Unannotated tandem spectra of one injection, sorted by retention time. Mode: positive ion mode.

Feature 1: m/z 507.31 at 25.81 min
|Product m/z|relative abundance|
|---|---|
|489.166|100|
|490.086|32|
|463.397|31|
|471.261|25|
|387.234|18|
|391.129|17|
|448.405|16|
|380.988|16|
|438.900|14|
|462.883|13|
|461.067|13|
|403.330|13|
|262.831|13|
|421.294|12|
|219.057|12|
|443.044|12|
|464.209|12|
|445.229|12|

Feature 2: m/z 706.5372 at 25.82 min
|Product m/z|relative abundance|
|---|---|
|688.672|100|
|688.125|87|
|660.183|56|
|662.094|51|
|590.805|38|
|646.905|36|
|338.224|34|
|678.310|32|
|689.316|31|
|626.391|29|
|663.261|28|
|661.024|26|
|376.379|23|
|445.225|23|
|399.171|22|
|565.558|21|
|671.553|21|
|625.425|21|

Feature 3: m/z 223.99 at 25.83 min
|Product m/z|relative abundance|
|---|---|
|205.110|100|
|206.072|95|
|182.850|92|
|178.073|34|
|179.188|31|
|176.922|31|
|182.091|28|
|181.139|22|
|165.041|21|
|196.019|21|
|207.116|19|
|163.048|16|
|195.109|15|
|163.834|14|
|167.183|13|
|123.104|12|
|151.080|11|
|150.117|10|

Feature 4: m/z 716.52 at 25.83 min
|Product m/z|relative abundance|
|---|---|
|575.555|100|
|698.308|51|
|575.020|32|
|699.139|30|
|672.647|28|
|632.762|27|
|396.247|26|
|658.821|24|
|648.812|22|
|457.288|22|
|670.508|19|
|659.381|17|
|689.325|17|
|338.147|16|
|656.252|15|
|460.452|15|
|415.897|14|
|651.854|14|

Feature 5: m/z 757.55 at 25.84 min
|Product m/z|relative abundance|
|---|---|
|738.907|100|
|697.338|87|
|698.430|80|
|739.443|77|
|696.301|68|
|506.089|43|
|740.299|40|
|488.390|39|
|689.966|35|
|376.989|34|
|449.241|34|
|689.033|33|
|722.261|31|
|280.315|28|
|573.104|26|
|677.321|25|
|378.320|25|
|717.891|24|

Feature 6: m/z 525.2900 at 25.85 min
|Product m/z|relative abundance|
|---|---|
|507.324|100|
|525.284|94|
|508.343|41|
|481.243|36|
|279.165|17|
|482.236|16|
|479.020|15|
|466.225|14|
|444.896|14|
|467.133|14|
|384.350|14|
|489.092|13|
|506.732|13|
|497.152|11|
|493.328|10|
|433.293|9|
|403.269|9|
|492.503|9|

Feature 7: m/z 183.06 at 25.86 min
|Product m/z|relative abundance|
|---|---|
|141.905|100|
|165.009|25|
|138.931|11|
|166.068|11|
|136.940|10|
|141.044|8|
|155.001|5|
|123.038|3|
|95.113|3|
|137.930|3|
|108.986|3|
|100.936|3|
|113.139|3|

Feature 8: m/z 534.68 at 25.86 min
|Product m/z|relative abundance|
|---|---|
|516.164|100|
|517.240|97|
|388.166|52|
|490.102|49|
|491.307|48|
|489.199|30|
|488.044|25|
|506.382|23|
|359.308|21|
|375.147|20|
|389.310|20|
|277.296|18|
|306.934|18|
|345.219|18|
|475.260|18|
|507.486|16|
|477.279|16|
|431.195|15|

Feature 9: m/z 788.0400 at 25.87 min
|Product m/z|relative abundance|
|---|---|
|770.139|100|
|765.301|94|
|727.354|87|
|713.404|72|
|375.116|65|
|343.285|64|
|729.270|62|
|617.848|50|
|742.736|50|
|429.401|50|
|458.443|48|
|771.412|48|
|769.357|46|
|743.936|42|
|698.589|41|
|404.156|40|
|511.323|39|
|708.602|38|

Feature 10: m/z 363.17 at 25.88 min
|Product m/z|relative abundance|
|---|---|
|345.050|100|
|251.051|63|
|346.103|29|
|335.155|26|
|317.253|25|
|344.190|24|
|320.026|18|
|303.057|18|
|302.264|18|
|319.193|16|
|304.188|16|
|305.224|14|
|327.264|13|
|285.264|10|
|336.347|9|
|259.181|9|
|318.197|9|
|347.239|8|

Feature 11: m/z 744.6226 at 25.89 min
|Product m/z|relative abundance|
|---|---|
|617.109|100|
|506.510|77|
|658.350|52|
|539.570|52|
|627.195|46|
|423.154|46|
|474.245|46|
|373.276|46|
|691.742|46|
|644.418|44|
|574.427|42|
|685.303|41|
|409.324|40|
|624.144|40|
|486.333|40|
|343.046|37|
|363.113|36|
|727.215|35|

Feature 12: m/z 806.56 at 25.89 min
|Product m/z|relative abundance|
|---|---|
|788.431|100|
|232.813|36|
|504.717|32|
|748.473|27|
|623.490|26|
|589.173|23|
|789.431|23|
|648.500|20|
|760.245|20|
|778.310|14|
|687.118|13|
|516.115|13|
|443.233|12|
|455.335|11|
|688.446|11|
|359.374|11|
|746.451|11|
|385.926|11|

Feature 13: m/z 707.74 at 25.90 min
|Product m/z|relative abundance|
|---|---|
|689.182|100|
|663.091|43|
|690.366|38|
|619.497|32|
|472.293|32|
|392.420|23|
|678.631|22|
|565.190|22|
|329.087|22|
|663.864|20|
|636.313|20|
|679.996|18|
|666.983|17|
|589.343|17|
|371.192|16|
|647.241|15|
|507.219|15|
|379.154|14|

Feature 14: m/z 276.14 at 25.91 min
|Product m/z|relative abundance|
|---|---|
|258.031|100|
|230.197|23|
|232.121|19|
|248.193|19|
|216.093|15|
|246.201|15|
|190.060|14|
|259.140|13|
|231.142|13|
|234.245|12|
|233.249|11|
|218.239|11|
|240.157|11|
|220.194|7|
|186.183|7|
|147.950|7|
|205.234|7|
|219.098|6|

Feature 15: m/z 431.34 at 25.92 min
|Product m/z|relative abundance|
|---|---|
|413.198|100|
|414.043|14|
|387.323|10|
|371.035|6|
|388.299|6|
|385.161|6|
|395.177|5|
|403.135|5|
|369.218|5|
|389.427|5|
|343.056|4|
|372.168|4|
|390.319|4|
|359.219|4|
|363.071|4|
|291.009|3|
|345.278|3|
|370.064|3|

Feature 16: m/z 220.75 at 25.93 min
|Product m/z|relative abundance|
|---|---|
|202.081|100|
|203.032|94|
|204.055|58|
|178.136|53|
|192.077|30|
|177.034|26|
|193.160|23|
|176.135|23|
|175.163|18|
|173.993|18|
|180.041|17|
|190.099|16|
|178.836|16|
|162.028|15|
|161.051|14|
|163.185|12|
|191.056|11|
|145.932|11|

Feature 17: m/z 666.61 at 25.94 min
|Product m/z|relative abundance|
|---|---|
|648.130|100|
|649.266|41|
|629.935|36|
|622.214|34|
|539.401|27|
|604.671|24|
|598.018|24|
|602.361|23|
|607.136|22|
|622.892|21|
|638.170|19|
|451.170|18|
|301.981|17|
|284.822|17|
|553.366|17|
|621.186|16|
|619.970|14|
|555.960|14|

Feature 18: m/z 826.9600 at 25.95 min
|Product m/z|relative abundance|
|---|---|
|569.389|100|
|808.773|93|
|506.113|84|
|809.391|80|
|819.140|70|
|555.489|69|
|707.476|65|
|481.119|64|
|767.338|64|
|602.323|62|
|740.588|59|
|585.317|57|
|438.408|55|
|548.081|54|
|518.071|53|
|790.448|49|
|508.979|48|
|794.640|47|

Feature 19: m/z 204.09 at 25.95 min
|Product m/z|relative abundance|
|---|---|
|186.004|100|
|126.025|74|
|167.937|39|
|138.029|11|
|162.150|10|
|176.157|6|
|161.056|6|
|188.975|5|
|163.024|5|
|187.104|4|
|144.131|4|
|122.009|3|
|160.001|2|
|158.974|2|
|106.022|2|

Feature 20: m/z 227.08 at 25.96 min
|Product m/z|relative abundance|
|---|---|
|209.014|100|
|158.884|74|
|199.068|29|
|207.999|23|
|185.096|19|
|210.059|17|
|167.198|15|
|183.120|15|
|181.062|13|
|184.153|12|
|204.979|11|
|191.036|7|
|180.024|7|
|125.070|7|
|157.189|6|
|186.103|5|
|145.121|5|
|198.047|4|

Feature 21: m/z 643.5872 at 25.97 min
|Product m/z|relative abundance|
|---|---|
|626.094|100|
|625.241|71|
|597.168|34|
|599.203|30|
|615.193|29|
|570.310|26|
|600.401|26|
|501.044|25|
|616.432|24|
|584.829|21|
|550.726|20|
|293.260|20|
|607.536|19|
|255.298|19|
|518.546|15|
|562.993|15|
|557.272|15|
|606.831|14|

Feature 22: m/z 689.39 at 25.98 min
|Product m/z|relative abundance|
|---|---|
|671.295|100|
|645.415|28|
|672.165|26|
|517.110|21|
|629.205|18|
|524.116|18|
|410.361|17|
|662.268|17|
|661.331|16|
|609.772|16|
|540.016|16|
|621.186|14|
|459.287|14|
|633.173|14|
|602.282|13|
|367.839|13|
|625.294|13|
|627.163|13|

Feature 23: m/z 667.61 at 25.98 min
|Product m/z|relative abundance|
|---|---|
|649.261|100|
|650.270|65|
|547.411|33|
|621.190|31|
|399.141|29|
|558.355|26|
|603.791|26|
|610.322|25|
|631.137|22|
|623.391|21|
|439.099|21|
|635.359|20|
|596.236|18|
|483.161|17|
|371.397|16|
|477.280|16|
|624.258|15|
|509.149|15|

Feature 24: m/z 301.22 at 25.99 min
|Product m/z|relative abundance|
|---|---|
|283.162|100|
|219.046|49|
|255.186|35|
|273.213|28|
|283.992|27|
|241.129|27|
|257.046|23|
|265.206|19|
|259.271|18|
|242.113|17|
|243.122|13|
|245.181|13|
|162.968|12|
|274.145|12|
|201.169|10|
|173.058|10|
|232.870|9|
|161.040|8|

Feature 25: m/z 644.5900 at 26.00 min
|Product m/z|relative abundance|
|---|---|
|626.274|100|
|627.263|53|
|601.281|42|
|589.977|34|
|584.777|30|
|617.333|27|
|420.059|24|
|401.143|21|
|608.949|20|
|623.496|16|
|458.285|16|
|585.318|15|
|564.270|14|
|397.242|13|
|318.296|12|
|543.114|12|
|517.466|12|
|570.086|12|

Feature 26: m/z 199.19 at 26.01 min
|Product m/z|relative abundance|
|---|---|
|180.998|100|
|171.019|47|
|182.003|37|
|82.866|28|
|80.875|25|
|110.909|23|
|122.056|22|
|157.042|22|
|83.928|20|
|135.939|19|
|108.078|17|
|69.017|17|
|154.857|14|
|141.988|14|
|96.050|14|
|184.057|13|
|96.921|13|
|97.998|12|

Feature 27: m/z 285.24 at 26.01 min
|Product m/z|relative abundance|
|---|---|
|253.146|100|
|267.163|24|
|235.129|17|
|271.172|9|
|257.057|7|
|268.003|6|
|241.082|5|
|225.183|4|
|217.183|4|
|243.069|3|
|226.051|3|
|240.172|3|
|258.157|3|
|270.050|2|
|227.139|2|
|242.125|2|

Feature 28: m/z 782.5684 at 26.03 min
|Product m/z|relative abundance|
|---|---|
|764.196|100|
|747.341|53|
|774.277|35|
|739.286|35|
|738.772|28|
|390.166|27|
|409.890|20|
|737.232|20|
|328.797|19|
|555.846|19|
|714.989|19|
|332.161|18|
|697.807|17|
|763.089|17|
|680.012|16|
|374.230|15|
|594.931|15|
|465.049|15|

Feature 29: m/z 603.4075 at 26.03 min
|Product m/z|relative abundance|
|---|---|
|375.169|100|
|585.242|59|
|586.191|27|
|376.270|21|
|567.394|19|
|559.175|18|
|556.736|16|
|584.536|14|
|503.530|13|
|349.167|12|
|475.175|10|
|562.269|10|
|282.943|8|
|406.177|8|
|560.153|8|
|391.307|8|
|487.276|8|
|568.057|8|

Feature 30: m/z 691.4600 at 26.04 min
|Product m/z|relative abundance|
|---|---|
|673.258|100|
|463.045|64|
|494.075|25|
|655.411|24|
|630.092|21|
|603.281|20|
|493.020|20|
|325.204|19|
|532.327|19|
|650.946|18|
|674.198|16|
|585.344|16|
|267.186|14|
|545.321|14|
|338.076|14|
|531.377|13|
|437.296|13|
|395.235|12|

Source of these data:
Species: Spheciospongia vesparium
MS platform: 7T LTQ FT Ultra, Thermo Fisher Scientific
Sample: method: reverse phase LC, positive ESI, FT-ICR; setting: near-shore hard bottom reef; treatment: inhalant reef water; material: seawater dissolved organic matter extract
Title: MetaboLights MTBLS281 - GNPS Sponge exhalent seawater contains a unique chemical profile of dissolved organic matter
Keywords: Coral reef sea water
Accession: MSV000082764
